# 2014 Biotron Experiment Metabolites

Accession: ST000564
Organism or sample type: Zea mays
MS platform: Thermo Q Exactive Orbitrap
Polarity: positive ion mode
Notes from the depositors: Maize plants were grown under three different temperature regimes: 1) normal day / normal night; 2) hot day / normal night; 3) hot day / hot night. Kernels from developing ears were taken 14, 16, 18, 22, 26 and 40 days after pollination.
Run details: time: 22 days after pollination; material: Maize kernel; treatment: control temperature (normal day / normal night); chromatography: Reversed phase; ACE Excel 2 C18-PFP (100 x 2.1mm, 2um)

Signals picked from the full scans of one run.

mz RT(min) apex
284.0597 8.15 1.4e5
609.2268 8.15 1.1e5
176.0709 8.15 9.1e4
267.0847 8.17 2.0e5
554.1189 8.17 1.3e5
262.5459 8.17 7.7e4
89.5072 8.18 1.1e6
296.0885 8.18 1.1e5
112.5201 8.18 9.6e4
102.0551 8.18 8.4e4
290.5801 8.18 7.9e4
522.1580 8.18 2.3e5
269.5654 8.19 2.3e5
517.2033 8.19 9.3e4
130.0654 8.20 4.1e5
290.0785 8.20 1.9e5
380.0954 8.20 8.2e4
217.0383 8.21 1.2e5
102.0135 8.21 1.1e5
520.3335 8.21 1.0e5
196.0608 8.21 9.9e4
178.0499 8.21 9.1e4
320.1130 8.21 8.8e4
149.0235 8.21 8.4e4
209.0522 8.21 6.4e5
355.1505 8.21 1.5e5
422.0768 8.21 9.5e4
229.5657 8.22 1.3e6
360.1060 8.22 7.5e5
94.5467 8.22 2.0e5
237.5517 8.22 1.5e5
82.0199 8.22 8.6e4
219.0469 8.22 7.9e4
151.0225 8.22 1.4e5
525.2893 8.22 1.1e5
224.0119 8.22 1.1e5
91.5051 8.22 8.2e4
223.0127 8.22 8.1e4
200.9913 8.22 7.8e4
102.0077 8.23 2.8e5
127.1120 8.23 2.3e5
109.1018 8.23 1.5e5
102.0562 8.23 8.8e4
99.0560 8.24 7.0e5
102.0623 8.24 2.5e5
89.5073 8.24 1.1e6
269.1723 8.24 1.5e5
91.0252 8.24 1.1e5
102.0198 8.24 8.2e4
224.0554 8.24 7.8e4
70.0132 8.25 4.1e5
91.0282 8.26 6.5e5
102.0071 8.26 2.8e5
162.0023 8.26 8.3e4
83.5176 8.26 1.3e5
102.0122 8.26 1.2e5
225.0757 8.27 1.3e5
409.1104 8.28 1.7e5
83.5175 8.28 1.3e5
89.5073 8.29 1.2e6
82.0229 8.29 3.5e5
112.5202 8.29 8.2e4
212.0554 8.30 3.2e5
396.0906 8.30 2.4e5
83.5175 8.30 1.7e5
194.5676 8.30 1.7e5
227.0445 8.30 1.6e5
331.1365 8.30 1.0e5
166.0501 8.30 8.6e4
194.0448 8.31 4.8e5
487.1932 8.31 3.0e5
102.0620 8.31 2.6e5
247.5576 8.31 1.3e5
218.0393 8.31 9.1e4
215.0808 8.31 8.6e4
275.0731 8.31 1.2e6
492.1472 8.31 5.9e5
470.1653 8.31 4.8e5
254.5597 8.31 3.3e5
102.0067 8.31 2.7e5
102.0608 8.32 1.5e5
262.5460 8.32 1.0e5
283.0591 8.33 1.1e5
102.0563 8.34 1.0e5
112.5201 8.34 9.6e4
90.0089 8.34 8.5e4
83.5175 8.35 1.5e5
203.1393 8.36 9.3e4
170.1178 8.36 2.0e5
188.1282 8.36 1.7e5
91.0251 8.36 1.2e5
210.1100 8.36 8.0e4
91.0281 8.37 6.5e5
94.5463 8.37 2.4e5
168.0162 8.38 3.3e5
113.0363 8.38 1.7e5
238.1413 8.39 1.1e5
89.5073 8.41 1.2e6
88.5096 8.41 7.8e4
82.0229 8.41 4.1e5
83.5176 8.44 1.5e5
88.5097 8.44 9.0e4
123.5507 8.44 7.9e4
89.5073 8.44 1.2e6
70.0132 8.44 3.9e5
82.0199 8.44 9.6e4
276.9891 8.45 1.0e5
102.0458 8.45 3.4e5
91.0252 8.45 1.1e5
255.9443 8.45 8.9e4
137.1327 8.46 8.5e4
91.0281 8.46 6.5e5
112.5201 8.46 9.9e4
102.0557 8.46 8.5e4
102.0615 8.47 2.8e5
102.0125 8.47 1.2e5
125.0964 8.47 8.3e4
70.0132 8.48 3.6e5
112.0185 8.49 1.2e6
73.5324 8.49 1.3e5
83.5176 8.50 1.3e5
162.0023 8.51 8.3e4
91.5052 8.51 8.3e4
102.0067 8.51 2.8e5
259.0505 8.52 9.7e4
235.0940 8.52 9.2e4
91.0248 8.52 9.2e4
113.0172 8.53 1.9e5
273.1672 8.53 1.5e5
155.1069 8.53 1.3e5
212.1256 8.53 1.3e5
70.0132 8.54 3.5e5
171.0058 8.54 1.5e5
102.0077 8.54 2.9e5
112.5201 8.54 9.6e4
102.0231 8.55 2.5e5
217.1914 8.55 2.0e5
187.0967 8.55 8.6e4
156.5367 8.55 1.3e6
172.1334 8.55 9.6e5
146.0602 8.55 3.3e5
164.5228 8.55 2.7e5
214.0476 8.55 1.5e5
252.1571 8.55 9.5e4
177.0498 8.56 1.1e6
174.0553 8.56 3.0e5
83.5176 8.56 1.7e5
165.5421 8.56 1.1e5
148.5478 8.57 7.7e4
89.5073 8.57 1.1e6
146.5705 8.57 1.0e5
102.0617 8.58 3.0e5
173.1366 8.58 9.1e4
91.0282 8.59 6.5e5
82.0198 8.59 9.3e4
91.0252 8.59 9.6e4
209.0522 8.60 9.6e4
210.0892 8.60 9.2e4
130.5093 8.60 5.7e5
269.5653 8.60 1.7e5
621.1089 8.60 1.2e5
82.0229 8.61 3.9e5
229.1412 8.61 2.0e5
89.5072 8.62 1.1e6
320.1130 8.62 2.3e5
94.5468 8.62 2.2e5
138.4954 8.62 1.1e5
186.0187 8.62 9.8e4
70.0132 8.63 4.0e5
83.5176 8.63 1.3e5
102.0137 8.63 9.0e4
89.5072 8.64 1.1e6
102.0557 8.64 1.2e5
91.0250 8.64 7.9e4
89.5072 8.66 1.3e6
88.0765 8.67 1.0e6
212.1185 8.67 2.5e5
148.0522 8.67 2.4e5
168.5654 8.68 1.0e5
112.5202 8.68 1.0e5
89.5072 8.68 1.1e6
102.0068 8.69 2.8e5
229.5655 8.69 8.8e4
195.9938 8.69 2.9e5
91.0281 8.70 6.2e5
102.0124 8.70 1.3e5
111.5223 8.71 2.7e5
82.0198 8.71 1.1e5
70.0132 8.71 3.5e5
83.5176 8.71 1.7e5
233.5546 8.71 8.2e4
111.5372 8.73 4.1e5
83.5176 8.73 1.2e5
128.1074 8.73 1.1e5
82.0229 8.74 4.1e5
89.5073 8.75 1.2e6
123.5507 8.75 7.8e4
267.1571 8.75 3.3e5
102.0072 8.75 3.0e5
70.0132 8.76 3.7e5
